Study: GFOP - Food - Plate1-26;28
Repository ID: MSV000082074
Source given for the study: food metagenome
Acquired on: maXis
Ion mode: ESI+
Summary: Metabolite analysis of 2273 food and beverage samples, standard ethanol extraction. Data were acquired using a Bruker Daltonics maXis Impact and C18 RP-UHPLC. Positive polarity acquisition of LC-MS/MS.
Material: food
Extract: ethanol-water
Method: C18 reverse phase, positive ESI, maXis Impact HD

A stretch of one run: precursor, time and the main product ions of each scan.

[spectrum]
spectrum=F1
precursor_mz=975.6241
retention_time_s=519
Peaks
261.2238 : 80
263.2372 : 87
279.2326 : 270
335.2588 : 93
337.2745 : 1000
338.2779 : 223
353.2696 : 855
354.2722 : 210
371.2807 : 262
615.4976 : 374
616.4990 : 182
631.4915 : 83
633.5110 : 405
634.5126 : 194
635.5193 : 77
971.5887 : 126
972.5915 : 188
973.6019 : 70

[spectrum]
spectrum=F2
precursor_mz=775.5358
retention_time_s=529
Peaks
145.0995 : 58
161.1330 : 57
175.1480 : 59
184.0739 : 1000
241.1933 : 133
259.2056 : 243
260.2120 : 50
261.2217 : 53
306.2789 : 111
308.2950 : 131
322.2755 : 76
333.2439 : 163
334.2467 : 90
337.2761 : 311
338.2713 : 118
595.4743 : 60
613.4795 : 376
614.4890 : 189

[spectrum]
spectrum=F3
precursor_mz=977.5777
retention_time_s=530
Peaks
277.2180 : 58
282.2768 : 62
295.2285 : 42
296.2269 : 34
306.2798 : 76
337.2765 : 117
338.2760 : 54
339.2863 : 23
351.2545 : 42
369.2633 : 40
576.5106 : 25
599.4987 : 34
613.4838 : 26
614.4894 : 24
631.4900 : 33
684.3787 : 23
975.5630 : 237
977.5797 : 1000

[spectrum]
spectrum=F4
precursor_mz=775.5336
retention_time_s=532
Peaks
147.1200 : 50
184.0249 : 44
184.0739 : 1000
241.1951 : 67
259.2048 : 189
260.2073 : 76
306.2803 : 100
307.2793 : 55
308.2949 : 83
333.2425 : 144
334.2531 : 49
335.2596 : 41
337.2752 : 279
338.2769 : 98
455.2177 : 43
613.4859 : 219
614.4878 : 107
615.4850 : 48

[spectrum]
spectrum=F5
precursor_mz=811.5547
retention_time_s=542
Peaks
133.0927 : 33
146.9838 : 220
184.0741 : 1000
185.0745 : 31
277.2155 : 38
337.2728 : 112
351.2539 : 49
369.2682 : 63
605.5557 : 58
627.5364 : 126
628.5408 : 42
631.4319 : 38
631.4941 : 54
749.5073 : 34
751.5248 : 116
752.5314 : 58
753.5238 : 32
811.5532 : 33

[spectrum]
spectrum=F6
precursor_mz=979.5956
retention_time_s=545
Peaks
243.2100 : 6
261.2183 : 7
282.2804 : 11
306.2820 : 11
335.2575 : 14
336.2609 : 8
337.2751 : 15
338.2765 : 11
489.2774 : 15
489.7838 : 10
615.5002 : 8
616.5011 : 17
617.5002 : 9
683.3580 : 25
684.3685 : 10
699.3589 : 14
977.5931 : 7
979.5974 : 1000

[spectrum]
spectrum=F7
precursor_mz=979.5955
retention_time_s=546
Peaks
261.2224 : 10
306.2805 : 11
335.2600 : 15
336.2625 : 9
337.2737 : 16
338.2807 : 8
339.2880 : 7
489.2805 : 15
489.7778 : 12
575.5062 : 7
599.4929 : 5
615.4949 : 10
616.4987 : 18
617.5113 : 10
683.3621 : 18
684.3703 : 6
699.3551 : 15
979.5975 : 1000

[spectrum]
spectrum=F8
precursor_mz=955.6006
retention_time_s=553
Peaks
135.1164 : 56
179.1433 : 206
259.2035 : 77
277.2167 : 459
278.2189 : 104
333.2415 : 52
335.2603 : 71
337.2745 : 734
338.2767 : 188
351.2538 : 704
352.2584 : 170
353.2642 : 55
613.4841 : 1000
614.4875 : 423
615.4895 : 97
631.4935 : 67
632.4921 : 38
775.5347 : 45

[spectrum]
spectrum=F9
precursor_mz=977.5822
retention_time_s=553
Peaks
261.2248 : 15
277.2166 : 22
282.2781 : 33
306.2771 : 26
335.2535 : 26
337.2723 : 35
338.2781 : 24
339.2892 : 15
351.2523 : 15
599.5026 : 20
614.4850 : 20
615.4958 : 54
616.5002 : 20
683.3646 : 21
697.3290 : 21
698.3498 : 15
699.3658 : 20
977.5817 : 1000

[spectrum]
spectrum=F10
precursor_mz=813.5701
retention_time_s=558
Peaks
146.9821 : 117
184.0736 : 1000
185.0775 : 75
261.2226 : 40
279.2335 : 153
335.2562 : 36
337.2726 : 155
353.2701 : 162
354.2687 : 40
371.2791 : 60
615.4991 : 70
627.5280 : 73
631.5587 : 50
634.5042 : 41
751.5224 : 81
752.5328 : 54
810.5977 : 155
811.6025 : 90

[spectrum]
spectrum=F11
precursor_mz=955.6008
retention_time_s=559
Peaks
151.1131 : 127
161.1308 : 31
184.0734 : 55
231.2091 : 32
249.2215 : 34
259.2076 : 44
277.2159 : 919
278.2189 : 171
337.2733 : 589
338.2767 : 139
351.2556 : 525
352.2577 : 156
613.4819 : 1000
614.4867 : 578
615.4937 : 104
631.4964 : 53
632.4974 : 52
955.5914 : 104

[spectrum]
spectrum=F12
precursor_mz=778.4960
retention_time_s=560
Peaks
146.9793 : 43
184.0747 : 1000
185.0779 : 59
195.0045 : 49
337.2691 : 89
342.2449 : 49
344.2534 : 42
440.2216 : 47
455.2221 : 107
457.2340 : 820
458.2373 : 182
459.2338 : 46
471.2102 : 88
613.4854 : 152
614.4853 : 71
760.4865 : 144
761.4913 : 142
778.4919 : 45

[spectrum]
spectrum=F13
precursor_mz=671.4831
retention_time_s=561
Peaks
375.2450 : 66
575.5045 : 72
669.4495 : 113
671.4815 : 1000

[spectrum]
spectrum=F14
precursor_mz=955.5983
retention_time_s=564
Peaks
184.0754 : 9
261.2228 : 12
277.2173 : 25
313.2717 : 17
335.2578 : 7
336.2596 : 7
337.2728 : 15
338.2802 : 9
351.2548 : 12
613.4821 : 30
614.4812 : 12
615.5042 : 6
659.3634 : 10
699.3572 : 20
700.3512 : 7
793.5218 : 6
953.5868 : 7
955.5960 : 1000

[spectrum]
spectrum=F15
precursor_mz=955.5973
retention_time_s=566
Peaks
184.0757 : 30
277.2176 : 35
279.2258 : 14
313.2714 : 25
314.2822 : 15
337.2726 : 77
338.2747 : 19
339.2904 : 14
351.2543 : 45
353.2716 : 17
574.4940 : 15
613.4818 : 42
614.5020 : 14
615.4965 : 22
699.3597 : 23
777.5502 : 15
953.5880 : 24
955.5963 : 1000

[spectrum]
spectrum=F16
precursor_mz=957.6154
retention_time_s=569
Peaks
261.2221 : 85
279.2316 : 215
280.2355 : 43
335.2584 : 75
337.2742 : 1000
338.2773 : 230
353.2693 : 441
354.2724 : 93
615.4979 : 418
616.5012 : 148
633.5097 : 56
741.5282 : 39
759.5424 : 37
777.5477 : 99
778.5539 : 48
953.5795 : 37
954.5823 : 60
955.5938 : 48

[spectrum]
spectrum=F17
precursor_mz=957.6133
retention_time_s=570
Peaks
261.2237 : 79
263.2363 : 61
279.2321 : 194
280.2363 : 49
335.2583 : 70
337.2739 : 1000
338.2782 : 219
353.2688 : 513
354.2729 : 130
615.4978 : 483
616.5023 : 169
633.5092 : 66
759.5442 : 50
777.5512 : 108
778.5580 : 56
953.5831 : 146
954.5830 : 170
955.5952 : 150

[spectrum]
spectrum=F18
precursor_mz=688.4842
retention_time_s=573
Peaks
244.2251 : 99
247.2408 : 66
264.2692 : 70
282.2796 : 200
283.2830 : 48
335.2210 : 70
389.2515 : 39
391.2455 : 42
490.4636 : 65
491.4589 : 43
505.3384 : 44
508.4723 : 1000
509.4754 : 365
510.4768 : 89
526.4845 : 290
527.4865 : 102
685.4602 : 56
688.4855 : 215

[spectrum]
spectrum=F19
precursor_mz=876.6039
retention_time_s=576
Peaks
184.0723 : 80
233.2255 : 109
245.2299 : 63
250.2542 : 177
262.2524 : 1000
263.2555 : 218
272.2592 : 100
280.2622 : 178
281.2641 : 67
504.4798 : 161
505.4826 : 84
516.4804 : 468
517.4796 : 147
518.4953 : 82
534.4866 : 781
535.4911 : 352
536.5020 : 110
858.5886 : 84

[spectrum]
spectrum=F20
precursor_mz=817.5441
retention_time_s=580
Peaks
184.0737 : 59
261.2197 : 6
319.2253 : 8
335.2596 : 7
336.2603 : 5
337.2700 : 12
338.2762 : 12
521.3093 : 76
522.3113 : 22
537.3055 : 42
538.3102 : 14
815.5304 : 5
817.5435 : 1000

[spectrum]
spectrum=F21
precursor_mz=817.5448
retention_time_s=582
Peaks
184.0734 : 157
185.0768 : 14
335.2571 : 13
336.2556 : 6
337.2709 : 16
339.2838 : 6
521.3076 : 44
522.3151 : 15
537.3031 : 66
538.3061 : 20
631.5557 : 11
637.4836 : 8
639.4882 : 9
763.4888 : 5
815.5326 : 12
817.5436 : 1000

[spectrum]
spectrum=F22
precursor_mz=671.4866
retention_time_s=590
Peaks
184.0743 : 101
335.2184 : 118
336.2242 : 17
337.2807 : 16
338.2826 : 7
389.2357 : 7
391.2474 : 39
392.2470 : 10
547.4876 : 9
573.4827 : 10
575.5056 : 12
669.4323 : 53
669.9307 : 30
671.4856 : 1000

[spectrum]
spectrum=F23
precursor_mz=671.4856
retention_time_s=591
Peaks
184.0732 : 236
317.2183 : 14
319.2169 : 11
333.2012 : 12
335.2206 : 66
336.2246 : 18
337.2729 : 29
373.2376 : 14
375.2582 : 12
391.2446 : 46
546.4876 : 15
575.5043 : 21
577.5135 : 15
669.4680 : 180
669.9310 : 38
671.4841 : 1000

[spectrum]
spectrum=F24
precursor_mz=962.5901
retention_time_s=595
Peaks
337.2720 : 15
338.2762 : 12
339.2906 : 42
340.2939 : 16
353.2682 : 19
617.5106 : 18
618.5156 : 11
681.3431 : 49
682.3486 : 14
683.3639 : 46
684.3642 : 14
962.5892 : 1000

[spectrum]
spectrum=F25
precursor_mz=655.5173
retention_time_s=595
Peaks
95.0876 : 51
123.1177 : 68
179.1777 : 57
257.2283 : 131
274.2475 : 133
292.2580 : 63
334.3133 : 129
512.4820 : 474
513.4859 : 228
530.4951 : 1000
531.4938 : 409
652.4717 : 56

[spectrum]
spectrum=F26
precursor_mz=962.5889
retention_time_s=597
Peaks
335.2580 : 18
337.2735 : 16
681.3473 : 59
682.3480 : 23
683.3620 : 53
684.3591 : 16
799.5367 : 12
962.5894 : 1000

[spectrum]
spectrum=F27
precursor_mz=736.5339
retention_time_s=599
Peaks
184.0729 : 114
185.0808 : 9
279.2365 : 9
304.2642 : 136
305.2674 : 17
306.2807 : 46
307.2823 : 11
308.2939 : 51
322.2744 : 9
335.2521 : 8
337.2749 : 9
574.4791 : 8
592.5043 : 7
597.4839 : 19
598.4873 : 8
619.4692 : 23
717.4443 : 22
736.5334 : 1000

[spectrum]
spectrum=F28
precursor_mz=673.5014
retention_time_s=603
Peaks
184.0739 : 72
335.2153 : 16
337.2336 : 79
337.2716 : 16
338.2384 : 14
338.2776 : 6
391.2439 : 11
393.2610 : 45
394.2617 : 15
575.4976 : 9
670.4778 : 16
671.4854 : 201
671.5635 : 6
673.5017 : 1000

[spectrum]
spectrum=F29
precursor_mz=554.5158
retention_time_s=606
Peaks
95.0860 : 34
121.1015 : 80
135.1186 : 73
247.2429 : 69
264.2675 : 301
265.2712 : 70
272.2580 : 121
282.2794 : 593
283.2833 : 103
296.2567 : 43
300.2872 : 81
518.4916 : 95
519.4955 : 36
536.5038 : 1000
537.5058 : 465
538.5123 : 55
551.6320 : 160
554.5151 : 64

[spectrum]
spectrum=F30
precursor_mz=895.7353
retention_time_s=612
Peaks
263.2376 : 24
319.2265 : 42
337.2744 : 63
574.4885 : 19
577.5250 : 67
593.5125 : 22
599.5035 : 73
600.5084 : 45
603.5372 : 19
613.4864 : 26
617.5106 : 26
619.5289 : 49
620.5278 : 19
637.5390 : 23
639.4972 : 37
640.5051 : 20
893.7166 : 54
895.7372 : 1000

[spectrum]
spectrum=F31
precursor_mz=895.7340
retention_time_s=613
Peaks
261.2222 : 25
262.2260 : 25
313.2703 : 22
319.2214 : 44
337.2795 : 30
339.2923 : 30
577.5166 : 30
578.5197 : 24
593.5130 : 21
599.4993 : 105
600.5096 : 23
613.4799 : 40
614.4878 : 23
617.5085 : 27
619.5296 : 55
639.4987 : 25
893.7145 : 55
895.7366 : 1000

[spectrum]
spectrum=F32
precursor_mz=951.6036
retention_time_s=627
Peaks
337.2769 : 38
590.5510 : 99
608.5652 : 154
609.5667 : 49
626.5757 : 120
627.5797 : 56
683.3600 : 52
896.7535 : 38
951.6005 : 1000

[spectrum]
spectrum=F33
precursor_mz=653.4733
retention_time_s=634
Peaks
317.2088 : 152
337.1022 : 86
358.3114 : 43
373.2370 : 68
650.5019 : 41
653.4758 : 1000

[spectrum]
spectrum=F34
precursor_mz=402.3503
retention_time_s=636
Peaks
108.0572 : 47
109.0655 : 21
121.0639 : 24
124.0525 : 28
136.0520 : 369
137.0599 : 1000
138.0671 : 427
139.0714 : 34
149.0602 : 41
149.0961 : 40
150.0681 : 185
151.0728 : 36
163.0753 : 72
177.0914 : 790
178.0946 : 104
191.1043 : 33
192.1144 : 32
402.3492 : 636

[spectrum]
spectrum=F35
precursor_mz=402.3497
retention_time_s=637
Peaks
108.0566 : 43
109.0645 : 27
121.0642 : 65
123.0447 : 27
136.0521 : 351
137.0599 : 1000
138.0669 : 382
139.0704 : 39
149.0605 : 68
149.0957 : 45
150.0674 : 162
151.0750 : 37
163.0765 : 92
177.0913 : 769
178.0951 : 110
191.1078 : 55
192.1148 : 33
402.3500 : 446

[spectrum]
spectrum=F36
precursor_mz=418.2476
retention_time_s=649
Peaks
122.0732 : 26
123.0815 : 34
138.0690 : 20
149.0976 : 23
150.0673 : 246
151.0756 : 1000
152.0800 : 167
163.0769 : 21
164.0805 : 29
177.0899 : 39
191.1069 : 205
192.1112 : 22
412.2124 : 23
416.3654 : 372

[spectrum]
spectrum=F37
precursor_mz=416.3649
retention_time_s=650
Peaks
122.0746 : 25
123.0806 : 32
150.0680 : 230
151.0754 : 1000
152.0808 : 154
164.0833 : 25
177.0908 : 33
191.1065 : 197
192.1108 : 27
416.3649 : 357

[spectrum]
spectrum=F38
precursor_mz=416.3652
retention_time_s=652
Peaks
122.0729 : 31
123.0801 : 33
150.0680 : 198
151.0757 : 1000
152.0801 : 146
164.0834 : 26
177.0914 : 50
191.1065 : 189
192.1108 : 23
416.3654 : 225

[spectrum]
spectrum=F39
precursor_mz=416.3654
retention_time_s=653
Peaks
122.0708 : 21
123.0796 : 48
150.0676 : 162
151.0753 : 1000
152.0795 : 168
164.0827 : 47
191.1063 : 140
205.1237 : 26
416.3649 : 164

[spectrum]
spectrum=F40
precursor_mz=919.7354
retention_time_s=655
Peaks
149.1316 : 17
261.2223 : 48
319.2247 : 19
321.2379 : 91
339.2892 : 22
599.5015 : 67
600.5114 : 35
601.5181 : 18
603.5358 : 55
604.5379 : 23
617.5151 : 19
618.5174 : 25
619.5270 : 29
639.5031 : 83
640.4987 : 43
641.5161 : 21
882.7591 : 16
919.7358 : 1000

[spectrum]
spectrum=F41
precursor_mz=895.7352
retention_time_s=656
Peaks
186.1235 : 32
319.2254 : 36
337.2683 : 59
389.2513 : 24
447.2942 : 35
505.3365 : 35
563.3757 : 24
578.5226 : 35
599.5037 : 61
600.5068 : 28
613.4738 : 26
617.5138 : 37
621.4161 : 33
639.4933 : 51
679.4594 : 24
796.5597 : 23
893.7271 : 113
895.7363 : 1000

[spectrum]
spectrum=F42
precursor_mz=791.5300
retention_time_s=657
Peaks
184.0728 : 66
185.0764 : 9
314.2757 : 6
337.2701 : 10
483.2837 : 8
507.2923 : 8
509.3117 : 13
511.2886 : 52
512.2852 : 17
535.2861 : 78
536.2929 : 29
615.4897 : 37
616.5002 : 8
657.5158 : 6
789.5471 : 98
791.5290 : 1000

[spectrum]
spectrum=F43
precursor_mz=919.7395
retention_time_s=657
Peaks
261.2231 : 29
319.2256 : 25
321.2397 : 58
339.2881 : 14
599.5072 : 71
600.5092 : 59
601.5106 : 44
603.5341 : 39
604.5396 : 28
617.5192 : 14
618.5220 : 21
619.5262 : 38
621.4709 : 15
639.4995 : 113
640.5001 : 28
881.7589 : 18
916.6082 : 30
919.7369 : 1000

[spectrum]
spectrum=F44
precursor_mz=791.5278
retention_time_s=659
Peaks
184.0736 : 107
314.2759 : 15
337.2729 : 12
338.2803 : 11
339.2885 : 21
483.2992 : 9
509.3139 : 20
511.2840 : 63
512.2959 : 24
513.2950 : 9
521.3078 : 16
535.2905 : 70
536.2872 : 25
601.5081 : 9
615.4961 : 41
616.4939 : 14
789.5494 : 216
791.5287 : 1000

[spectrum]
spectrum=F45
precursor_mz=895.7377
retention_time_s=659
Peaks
175.1345 : 17
261.2238 : 17
319.2246 : 64
337.2692 : 58
339.2905 : 22
389.2519 : 23
505.3304 : 34
577.5190 : 30
599.5060 : 55
600.5121 : 20
613.4869 : 22
617.5145 : 30
618.5183 : 18
621.4184 : 22
639.4963 : 35
640.5002 : 20
893.7192 : 134
895.7373 : 1000

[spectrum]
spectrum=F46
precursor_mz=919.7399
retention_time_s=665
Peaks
261.2214 : 34
262.2292 : 17
319.2277 : 51
321.2398 : 62
322.2405 : 22
337.2779 : 18
577.5284 : 19
599.5034 : 129
600.5059 : 67
601.5138 : 32
603.5359 : 50
604.5372 : 20
617.5140 : 23
639.4964 : 119
640.5026 : 62
881.7581 : 25
882.7618 : 17
919.7358 : 1000

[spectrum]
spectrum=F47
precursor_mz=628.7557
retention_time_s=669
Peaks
313.2742 : 88
319.2234 : 54
375.2490 : 89
438.8041 : 48
625.2985 : 48
628.7607 : 1000

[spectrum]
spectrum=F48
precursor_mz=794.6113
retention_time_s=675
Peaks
794.3874 : 7
794.6113 : 1000

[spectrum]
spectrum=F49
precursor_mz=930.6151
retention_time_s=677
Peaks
175.1306 : 28
200.1247 : 40
417.2492 : 64
475.2906 : 44
591.3697 : 63
599.5150 : 34
600.5103 : 35
603.5369 : 36
649.4128 : 31
707.4603 : 51
765.4926 : 68
823.5324 : 25
881.5818 : 33
928.1377 : 55
928.6422 : 66
930.6159 : 1000

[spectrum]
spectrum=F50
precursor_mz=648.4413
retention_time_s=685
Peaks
337.1024 : 37
389.2493 : 24
409.2634 : 41
438.2850 : 35
447.2911 : 40
467.3112 : 19
467.8111 : 23
496.8329 : 26
563.3758 : 35
621.4194 : 37
648.4408 : 1000

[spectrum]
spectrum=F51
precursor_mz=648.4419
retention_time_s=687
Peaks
117.0916 : 27
157.1050 : 22
337.1023 : 36
351.7286 : 26
380.2440 : 42
389.2475 : 36
429.2852 : 28
438.2869 : 61
438.7879 : 30
467.3036 : 45
467.8102 : 33
496.3327 : 24
505.3315 : 38
563.3748 : 27
621.4213 : 33
632.0943 : 27
648.4409 : 1000

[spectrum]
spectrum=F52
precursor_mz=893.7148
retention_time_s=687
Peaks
319.2240 : 55
320.2306 : 22
575.5057 : 20
577.5170 : 25
597.4760 : 19
613.4819 : 47
614.4800 : 18
615.4966 : 23
637.4788 : 46
638.4888 : 17
639.4912 : 12
893.7192 : 1000

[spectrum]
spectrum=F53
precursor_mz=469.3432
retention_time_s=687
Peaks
165.0928 : 41
466.5352 : 1000
467.5369 : 474

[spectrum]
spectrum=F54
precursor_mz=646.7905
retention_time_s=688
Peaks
175.1375 : 652
337.1043 : 949
409.2672 : 678
409.7678 : 754
447.2855 : 652
505.3430 : 1000
563.3775 : 856
603.4076 : 661

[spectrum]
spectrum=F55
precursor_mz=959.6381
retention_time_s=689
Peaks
87.0461 : 68
99.0818 : 47
117.0919 : 30
157.1214 : 42
200.1226 : 31
309.2833 : 37
475.2814 : 45
533.3381 : 45
649.4153 : 40
707.4542 : 40
737.4932 : 31
766.5067 : 34
795.5428 : 34
823.5305 : 33
824.5404 : 30
957.1681 : 55
957.6621 : 63
959.6392 : 1000

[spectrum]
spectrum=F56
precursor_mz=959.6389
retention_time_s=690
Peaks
117.0918 : 39
200.1223 : 44
475.2909 : 82
533.3282 : 64
650.4111 : 38
707.4499 : 84
893.7103 : 42
957.6479 : 66
959.6401 : 1000

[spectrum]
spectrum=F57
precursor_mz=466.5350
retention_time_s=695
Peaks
463.2980 : 46
466.5348 : 1000

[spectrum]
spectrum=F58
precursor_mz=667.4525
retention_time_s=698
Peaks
175.1366 : 47
389.2561 : 40
447.2940 : 41
467.8065 : 50
667.4507 : 1000

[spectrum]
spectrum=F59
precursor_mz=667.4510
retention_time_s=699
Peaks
313.2076 : 54
331.2021 : 34
389.2464 : 34
417.2399 : 33
438.2867 : 44
447.2899 : 34
496.3337 : 47
496.8322 : 28
563.3817 : 30
621.4213 : 61
652.1019 : 33
667.4487 : 1000

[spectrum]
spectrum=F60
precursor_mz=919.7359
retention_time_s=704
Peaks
319.2269 : 69
602.5171 : 19
603.5291 : 20
623.4943 : 16
637.4818 : 67
638.4832 : 22
639.5028 : 37
640.5008 : 36
919.7345 : 1000

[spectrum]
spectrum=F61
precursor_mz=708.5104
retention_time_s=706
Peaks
439.2036 : 80
440.2108 : 25
495.2676 : 632
496.2690 : 187
551.3290 : 767
552.3325 : 346
553.3395 : 60
607.3912 : 1000
608.3954 : 400
609.3996 : 86
663.4539 : 854
664.4560 : 430
665.4604 : 89
708.5164 : 31

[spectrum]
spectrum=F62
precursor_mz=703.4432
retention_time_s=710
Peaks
383.1400 : 31
439.2059 : 120
495.2659 : 679
496.2692 : 48
551.3308 : 878
552.3370 : 79
607.3896 : 1000
608.3868 : 47
663.4494 : 642
701.3704 : 32
701.4104 : 74
701.5349 : 105

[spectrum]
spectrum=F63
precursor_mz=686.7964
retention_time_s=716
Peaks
389.2574 : 43
438.2858 : 94
447.2894 : 48
496.3252 : 46
671.1251 : 79
686.7978 : 1000

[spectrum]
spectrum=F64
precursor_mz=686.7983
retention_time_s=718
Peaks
389.2562 : 40
438.2902 : 45
615.4954 : 265
616.4985 : 190
617.5140 : 38
683.4365 : 41
686.8001 : 1000

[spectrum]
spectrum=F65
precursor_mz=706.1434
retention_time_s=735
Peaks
525.3527 : 96
551.3311 : 66
661.4556 : 62
703.5450 : 337
704.5472 : 118
706.1500 : 1000

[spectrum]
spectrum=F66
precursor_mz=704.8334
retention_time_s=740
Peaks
175.1328 : 1000
467.3138 : 1000

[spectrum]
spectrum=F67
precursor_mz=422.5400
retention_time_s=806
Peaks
131.0047 : 615
149.0162 : 1000
167.0218 : 336
